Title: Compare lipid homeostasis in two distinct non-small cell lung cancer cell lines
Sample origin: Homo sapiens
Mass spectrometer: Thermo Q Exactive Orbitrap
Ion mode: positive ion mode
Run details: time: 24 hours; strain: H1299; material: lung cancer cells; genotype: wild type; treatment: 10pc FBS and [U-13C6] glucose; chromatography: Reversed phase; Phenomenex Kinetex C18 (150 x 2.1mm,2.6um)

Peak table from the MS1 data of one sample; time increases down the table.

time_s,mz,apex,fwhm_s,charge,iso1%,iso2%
978,896.7115,5.5e5,19,1,55,76
980,958.8717,7.5e5,47,-,-,-
980,901.7285,4.5e5,20,-,-,-
980,905.7414,3.0e5,22,-,-,-
980,862.7110,3.2e5,7,1,55,31
981,840.7298,5.6e5,6,-,-,-
981,846.7500,4.1e5,7,-,-,-
983,889.9081,2.2e6,25,1,88,-
983,885.8947,1.5e6,27,-,-,-
983,648.6291,1.2e6,8,1,52,7
983,896.9315,7.6e5,25,-,-,-
983,897.9347,7.2e5,26,-,-,-
983,704.6334,7.2e5,17,1,51,15
983,810.7552,3.6e5,25,-,-,-
983,880.7150,3.1e5,11,1,54,-
983,700.6815,2.2e6,16,-,-,-
983,904.8335,5.0e5,31,1,74,-
985,891.9148,2.3e6,24,1,77,92
985,882.8846,1.8e6,27,-,-,-
985,895.9281,1.4e6,24,-,-,-
985,701.6848,5.6e5,16,-,-,-
985,828.6851,3.2e5,13,1,59,-
985,883.8879,2.0e6,26,1,62,-
985,887.9013,1.7e6,25,-,-,-
985,980.2789,1.5e6,6,1,95,82
985,886.8980,1.3e6,26,-,-,-
985,804.6847,1.2e6,9,1,48,17
986,712.6815,4.4e5,8,1,49,-
987,847.8216,3.2e5,16,-,-,-
989,898.9382,3.1e5,20,-,-,-
989,880.8779,2.7e6,27,-,-,-
989,880.8166,3.4e5,25,-,-,-
990,873.8547,2.7e6,27,-,-,-
990,874.8581,2.7e6,27,-,-,-
990,888.9047,1.7e6,24,-,-,-
990,869.8412,1.4e6,27,1,86,-
990,868.8381,1.3e6,27,-,-,-
990,930.8489,6.2e5,35,-,-,-
990,854.7914,5.3e5,26,-,-,-
990,845.7519,4.7e5,9,-,-,-
990,847.7583,4.4e5,10,-,-,-
990,845.8147,3.3e5,14,1,75,-
990,871.8480,1.7e6,27,-,-,-
990,837.7242,5.1e5,10,1,70,76
990,841.7370,4.2e5,10,1,73,101
991,882.8237,3.6e5,25,1,78,95
991,864.8247,2.5e6,28,-,-,-
991,862.8180,2.3e6,26,-,-,-
991,872.8513,1.8e6,27,-,-,-
991,830.7005,1.6e6,15,1,53,-
991,867.7876,1.1e6,13,1,44,20
991,833.7104,4.9e5,11,1,65,103
991,856.7983,4.2e5,25,-,-,-
991,855.7949,4.0e5,28,-,-,-
992,844.7488,3.2e5,8,-,-,-
994,866.7830,1.3e6,12,-,-,-
994,832.7069,3.5e5,14,-,-,-
994,634.6409,2.5e6,6,1,41,-
994,654.6582,2.2e6,6,1,49,77
994,636.6476,2.0e6,6,1,46,-
994,668.7050,1.2e6,6,1,54,67
994,650.6944,1.2e6,6,1,46,58
994,656.7146,4.0e5,6,-,-,-
994,931.8525,3.9e5,33,1,39,-
994,680.7451,3.6e5,5,1,54,49
994,655.7112,3.1e5,6,-,-,-
995,861.8147,2.6e6,26,-,-,-
995,664.6917,2.0e6,6,1,60,88
995,646.6813,1.6e6,6,1,61,94
995,662.6850,1.6e6,7,-,-,-
995,638.6545,1.5e6,6,1,41,-
995,658.6716,1.3e6,6,1,55,110
995,663.6883,1.1e6,6,-,-,-
995,1350.3743,1.1e6,11,-,-,-
995,640.6612,1.0e6,6,1,62,109
995,645.6779,1.0e6,6,-,-,-
995,858.8046,8.5e5,27,-,-,-
995,643.6712,7.9e5,6,-,-,-
995,672.6266,7.0e5,7,1,50,72
995,672.7184,5.6e5,6,1,58,78
995,676.7319,4.9e5,6,1,66,81
995,744.5927,3.9e5,5,-,-,-
995,676.6400,3.6e5,6,1,48,76
995,675.7285,3.3e5,6,-,-,-
995,644.6745,1.5e6,6,-,-,-
995,654.7079,4.4e5,6,-,-,-
995,658.7213,4.0e5,6,1,65,82
996,860.8114,1.7e6,26,-,-,-
996,1351.3747,1.5e6,11,1,109,95
996,859.8079,1.4e6,26,-,-,-
996,852.7844,1.3e6,26,1,75,-
998,851.7813,3.0e6,26,-,-,-
998,857.8013,6.7e5,26,-,-,-
998,843.7311,6.2e5,8,-,-,-
999,853.7263,1.1e6,24,1,55,-
999,596.6098,5.3e5,6,-,-,-
999,580.6058,5.0e5,7,-,-,-
999,579.6025,3.3e5,6,-,-,-
1000,598.6164,5.9e5,6,1,52,-
1000,586.5762,5.3e5,6,1,58,-
1000,594.6028,5.3e5,6,-,-,-
1000,578.5992,4.9e5,5,-,-,-
1000,600.6232,4.5e5,6,1,49,-
1000,583.5663,4.1e5,6,1,39,-
1000,806.6689,4.0e5,12,1,56,-
1000,595.6063,3.8e5,6,-,-,-
1000,565.5555,3.6e5,6,1,37,-
1000,568.5655,5.3e5,6,1,41,-
1000,597.6131,4.0e5,6,-,-,-
1000,582.6125,3.8e5,6,1,47,-
1000,576.5924,3.6e5,6,-,-,-
1000,844.7354,3.3e5,9,1,40,-
1000,577.5957,3.2e5,6,-,-,-
1000,928.7470,3.0e5,10,-,-,-
1000,872.7696,3.0e5,15,-,-,-
1001,790.6944,2.3e6,12,1,52,17
1001,922.7874,6.9e5,21,-,-,-
1001,540.5036,4.4e5,12,1,42,-
1001,857.7183,3.9e5,9,-,-,-
1001,927.7439,3.1e5,12,-,-,-
1002,784.7337,1.2e6,11,-,-,-
1002,834.6776,1.1e6,7,1,62,67
1002,856.7155,6.9e5,10,-,-,-
1002,852.6456,5.6e5,8,1,54,45
1002,769.6746,5.5e5,274,-,-,-
1002,844.7112,3.6e5,7,1,70,89
1002,544.5090,3.2e5,6,1,45,-
1003,923.7908,4.8e5,22,-,-,-
1006,846.6959,6.0e5,10,1,55,31
1006,856.6801,5.1e5,7,1,61,79
1006,860.6930,3.9e5,7,1,74,97
1007,607.5664,2.6e6,7,1,42,8
1007,642.6034,1.5e6,7,1,42,12
1007,647.5589,5.2e5,6,1,43,-
1009,887.7617,5.8e5,16,-,-,-
1009,890.7716,4.5e5,17,-,-,-
1009,896.7558,4.2e5,14,1,67,-
1009,884.7522,4.1e5,23,-,-,-
1010,881.7415,5.3e5,17,1,76,-
1010,885.7552,5.1e5,19,-,-,-
1010,886.7584,4.7e5,18,-,-,-
1010,892.7782,3.2e5,16,-,-,-
1011,619.6157,4.7e5,8,1,51,-
1011,624.5710,5.2e5,11,1,58,18
1011,888.7650,5.0e5,17,-,-,-
1011,781.4603,3.6e5,6,1,40,-
1012,891.7751,5.1e5,15,-,-,-
1012,880.7383,4.6e5,18,-,-,-
1012,883.7483,4.4e5,17,-,-,-
1012,893.7814,3.9e5,15,1,60,62
1013,889.7683,5.5e5,16,-,-,-
1013,568.5658,4.0e5,6,1,40,-
1013,580.6059,3.8e5,6,1,47,-
1013,656.5829,1.0e6,7,1,67,-
1013,880.7165,4.2e5,9,1,63,18
1013,578.5993,3.7e5,7,-,-,-
1013,598.6166,3.1e5,6,1,50,-
1015,647.4591,5.9e5,6,1,43,-
1016,875.7215,9.7e5,15,-,-,-
1016,876.7249,9.3e5,15,-,-,-
1016,874.7184,8.8e5,15,-,-,-
1016,878.7314,7.3e5,18,-,-,-
1016,879.7348,7.2e5,18,-,-,-
1017,872.7116,1.7e6,15,1,50,-
1017,877.7282,9.2e5,17,-,-,-
1019,652.6604,4.6e5,7,1,53,23
1021,914.7800,5.4e5,11,-,-,-
1021,915.7839,5.0e5,10,-,-,-
1021,912.7734,4.7e5,11,-,-,-
1021,880.6804,4.1e5,7,1,57,31
1022,902.7404,2.2e6,9,1,88,96
1022,901.7371,1.7e6,10,-,-,-
1022,907.7570,1.5e6,10,1,59,56
1022,1399.9659,6.3e5,9,1,84,41
1022,917.7903,4.9e5,10,1,82,79
1022,916.7871,4.7e5,10,-,-,-
1022,696.6867,4.1e5,8,1,48,-
1022,898.7272,2.1e6,10,1,58,82
1022,913.7761,5.7e5,12,-,-,-
1024,1421.9474,3.8e5,9,1,81,-
1024,573.4878,3.4e5,9,1,44,-
1024,601.5192,3.0e5,10,-,-,-
1028,926.8022,1.6e6,18,1,88,45
1029,699.6506,3.0e5,11,1,49,74
1030,836.7708,3.0e5,26,-,-,-
1035,1054.2983,1.2e6,7,1,103,91
1035,922.7268,5.2e5,9,1,63,-
1035,923.9504,5.0e5,29,-,-,-
1035,931.7579,3.2e5,13,1,72,44
1035,928.7474,3.1e5,9,1,88,68
1037,910.9070,8.8e5,29,-,-,-
1037,918.9340,8.1e5,30,-,-,-
1037,916.9272,7.7e5,28,-,-,-
1037,920.9406,7.2e5,29,-,-,-
1037,810.7551,6.6e5,18,1,54,-
1037,924.7337,3.9e5,9,1,92,94
1038,921.9439,7.8e5,27,-,-,-
1039,917.9306,9.4e5,29,-,-,-
1039,914.9205,7.2e5,29,-,-,-
1039,573.4878,4.0e5,8,1,38,-
1039,907.8965,2.4e6,27,1,62,62
1039,902.8808,1.9e6,27,-,-,-
1039,895.8573,1.5e6,27,1,61,66
1039,898.8673,9.5e5,26,-,-,-
1039,911.9103,9.0e5,29,1,66,74
1039,601.5193,4.9e5,10,1,41,-
1039,1448.9672,3.9e5,9,1,79,-
1039,912.8079,3.3e5,47,-,-,-
1039,1443.0061,3.1e5,9,1,98,-
1039,599.5036,3.0e5,9,-,-,-
1040,903.8841,2.7e6,27,1,83,103
1040,890.8407,2.1e6,29,-,-,-
1040,919.9373,9.8e5,28,-,-,-
1040,915.9238,8.0e5,29,-,-,-
1040,922.9473,5.1e5,29,-,-,-
1040,883.8170,3.7e5,28,-,-,-
1040,924.9095,3.0e6,41,1,42,-
1040,908.8564,1.4e6,47,-,-,-
1040,900.8741,1.3e6,29,-,-,-
1040,899.8708,1.3e6,27,-,-,-
1040,879.8035,1.3e6,30,1,52,32
1040,886.8271,9.3e5,28,-,-,-
1040,1425.9815,7.8e5,9,1,90,46
1041,1447.9632,4.7e5,9,-,-,-
1041,891.8440,3.1e6,30,1,67,92
1041,889.8375,2.5e6,31,-,-,-
1041,906.8928,2.1e6,29,-,-,-
1041,887.8306,1.4e6,30,-,-,-
1041,866.8177,9.1e5,27,1,55,-
1041,885.8237,7.2e5,31,-,-,-
1042,901.8775,2.0e6,28,-,-,-
1042,1013.9309,3.1e5,58,-,-,-
1042,923.9066,6.2e5,39,-,-,-
1044,888.8343,1.6e6,31,-,-,-
1044,909.8612,3.0e5,46,-,-,-
1045,878.8003,1.3e6,30,-,-,-
1046,937.8627,3.5e5,294,-,-,-
1047,884.8203,4.2e5,30,-,-,-
1048,911.8046,5.4e5,46,-,-,-
1052,1012.9276,4.0e5,60,-,-,-
1052,877.7971,2.4e6,29,-,-,-
1052,1059.8726,4.8e5,288,-,-,-
1053,898.7867,6.9e5,21,1,59,21
1053,948.8028,3.7e5,25,1,71,-
1053,740.7130,3.5e5,7,1,54,-
1057,699.5959,1.5e6,8,1,47,9
1058,832.7163,7.6e5,12,1,54,20
1060,1451.9975,5.0e5,9,1,91,44
1060,1074.8963,4.0e5,277,-,-,-
1061,727.5663,4.8e5,6,1,57,-
1061,744.5928,3.9e5,6,1,47,13
1062,1000.9411,1.5e6,70,-,-,-
1062,575.5035,1.1e6,11,1,36,11
1062,578.5135,4.8e5,10,1,40,-
1063,944.8651,5.9e5,29,-,-,-
1065,1401.9817,5.9e5,12,1,92,47
1066,982.8808,1.5e6,70,1,69,26
1066,1116.9793,9.2e5,278,-,-,-
1066,1075.8987,3.4e5,280,-,-,-
1066,1423.9634,3.4e5,12,-,-,-
1067,1001.9444,7.4e5,66,-,-,-
1067,945.8686,4.2e5,25,-,-,-
1067,858.7313,3.4e5,19,-,-,-
1068,1019.0014,4.7e5,67,-,-,-
1068,1212.8952,3.2e5,238,-,-,-
1069,769.7115,9.1e5,12,1,32,-
1071,768.7080,1.5e6,13,-,-,-
1073,840.7969,9.0e5,16,-,-,-
1073,568.5349,3.4e5,14,1,38,-
1073,846.7572,1.8e6,16,1,56,-
1073,858.6953,5.6e5,7,1,54,53
1074,862.7311,3.2e5,16,-,-,-
1074,647.5738,3.1e5,17,-,-,-
1076,725.6940,2.6e6,16,1,52,-
1076,1248.8512,3.7e5,25,-,-,-
1076,730.6491,3.1e5,16,-,-,-
1079,684.6139,5.1e5,16,-,-,-
1079,974.9255,3.8e5,62,-,-,-
1079,880.7453,3.0e5,18,-,-,-
1079,1250.3504,7.4e5,25,1,75,-
1079,727.7004,3.5e5,16,-,-,-
1080,863.6920,7.0e5,14,1,74,22
1080,880.7184,1.4e6,14,1,62,21
1080,874.7278,6.8e5,12,1,62,34
1080,604.5289,6.3e5,10,1,34,-
1081,578.5134,4.2e5,11,1,47,-
1082,1250.8504,6.9e5,26,1,50,25
1082,1439.0343,3.4e5,10,-,-,-
1084,1427.9975,1.3e6,12,1,80,43
1084,601.5192,1.2e6,12,1,38,-
1084,575.5035,9.9e5,12,1,35,-
1084,1449.9791,7.1e5,12,1,96,55
1084,1249.3510,6.3e5,26,2,126,-
1084,1437.0276,4.9e5,12,1,84,-
1084,1445.0203,4.3e5,11,1,84,-
1084,505.4979,3.1e5,8,1,35,-
1085,747.6115,1.4e6,7,1,56,22
1085,746.6065,1.4e6,7,-,-,-
1089,836.7712,1.5e6,21,1,59,18
1093,900.7430,1.8e6,12,1,60,61
1093,1128.3173,1.1e6,6,1,108,100
1093,904.7562,9.5e5,13,-,-,-
1093,905.7596,9.1e5,12,1,91,78
1093,911.7792,3.3e5,14,1,88,70
1093,770.6772,3.1e5,283,1,22,-
1093,916.7962,3.1e5,14,1,90,84
1095,724.7182,3.5e5,10,1,57,17
1097,933.7822,3.3e5,14,-,-,-
1098,926.7587,3.9e5,13,-,-,-
1099,934.7856,3.4e5,14,1,88,69
1100,932.7792,4.1e5,13,-,-,-
1100,930.7724,4.0e5,13,-,-,-
1100,931.7755,3.8e5,12,-,-,-
1100,928.7650,3.5e5,13,-,-,-
1100,522.5247,8.3e5,7,1,32,7
1101,505.4980,1.4e6,8,1,37,6
1101,839.8747,3.1e5,16,-,-,-
1102,822.8178,6.6e5,13,-,-,-
1102,834.8581,6.3e5,13,-,-,-
1102,830.8447,4.7e5,14,-,-,-
1102,827.8347,4.3e5,14,-,-,-
1102,604.5290,6.4e5,11,1,37,-
1103,601.5193,1.3e6,12,1,36,-
1103,819.8078,7.9e5,14,-,-,-
1103,835.8614,7.3e5,13,1,69,77
1103,817.8012,6.4e5,14,-,-,-
1103,818.8045,5.4e5,14,-,-,-
1103,807.7674,3.5e5,14,-,-,-
1103,1463.0431,3.1e5,12,1,90,68
1104,823.8212,8.5e5,14,1,58,-
1104,829.8413,5.5e5,13,-,-,-
1104,1456.0198,3.7e5,13,-,-,-
1104,828.8381,3.6e5,15,-,-,-
1105,809.7742,4.5e5,14,-,-,-
1105,815.7944,3.5e5,14,-,-,-
1105,813.7877,3.1e5,13,-,-,-
1105,794.7240,2.2e6,14,1,58,17
1105,821.8145,9.0e5,14,-,-,-
1105,1454.0131,8.5e5,12,1,85,-
1105,833.8547,7.6e5,13,-,-,-
1105,831.8481,6.9e5,14,-,-,-
1105,832.8514,6.4e5,14,-,-,-
1105,820.8112,6.4e5,13,-,-,-
1105,924.8026,5.9e5,29,1,59,-
1105,825.8278,5.7e5,14,1,67,-
1105,1475.9949,5.3e5,12,1,85,54
1105,811.7809,3.9e5,13,-,-,-
1105,816.7977,3.7e5,13,-,-,-
1105,1213.8972,3.5e5,276,-,-,-
1105,1471.0376,3.5e5,13,1,86,44
1105,808.7708,3.0e5,14,-,-,-
1108,1078.8369,7.3e5,277,-,-,-
1114,902.7912,3.5e5,13,-,-,-
1115,1080.8379,3.2e5,276,-,-,-
1116,900.7811,2.3e6,12,1,40,-
1116,1117.9817,8.3e5,278,-,-,-
1116,1153.8578,6.0e5,254,-,-,-
1118,903.7269,4.2e5,12,1,89,-
1119,1079.8385,6.4e5,280,-,-,-
1120,1118.9819,4.6e5,277,-,-,-
1120,675.6782,1.3e6,17,1,46,13
1120,680.6335,7.3e5,18,1,46,-
1121,548.5403,4.4e5,11,1,34,-
1121,531.5137,3.9e5,13,1,41,-
1125,950.8188,3.0e5,60,-,-,-
1127,934.8717,1.7e6,54,-,-,-
1127,949.9220,1.2e6,47,-,-,-
1127,938.8238,4.5e5,42,-,-,-
1127,955.8804,5.1e5,44,-,-,-
1128,1096.8909,5.0e5,276,-,-,-
1128,968.9857,1.3e6,43,-,-,-
1128,937.8206,5.8e5,53,-,-,-
1130,969.9891,3.5e5,43,-,-,-
1131,782.7238,4.0e5,21,-,-,-
1132,669.6377,8.0e5,23,1,46,-
1132,536.5403,3.8e5,8,1,33,-
1133,674.5930,4.4e5,23,-,-,-
1134,519.5137,4.7e5,9,1,40,-
1134,668.6344,1.6e6,24,-,-,-
1135,673.5896,8.8e5,23,-,-,-
1136,603.5349,4.8e5,14,-,-,-
1136,1427.3921,7.7e5,13,-,-,-
1136,1429.3903,3.5e5,12,-,-,-
1136,877.8366,3.4e5,30,-,-,-
1137,865.8904,8.6e5,17,-,-,-
1137,967.9822,4.8e5,45,-,-,-
1137,575.5035,4.1e5,14,1,48,-
1137,1424.3928,6.7e5,12,1,128,-
1137,935.8748,4.0e5,47,-,-,-
1138,1430.0131,4.7e5,13,1,91,-
1140,851.8436,1.5e6,17,1,61,68
1140,845.8236,1.3e6,17,-,-,-
1140,859.8704,1.2e6,17,-,-,-
1140,839.8036,6.5e5,17,1,72,-
1140,1428.3911,5.4e5,13,-,-,-
1140,866.8937,4.7e5,16,-,-,-
1140,832.7800,4.6e5,18,-,-,-
1140,847.8303,1.9e6,17,1,74,98
1140,861.8771,1.3e6,16,1,78,96
1140,863.7901,1.2e6,32,-,-,-
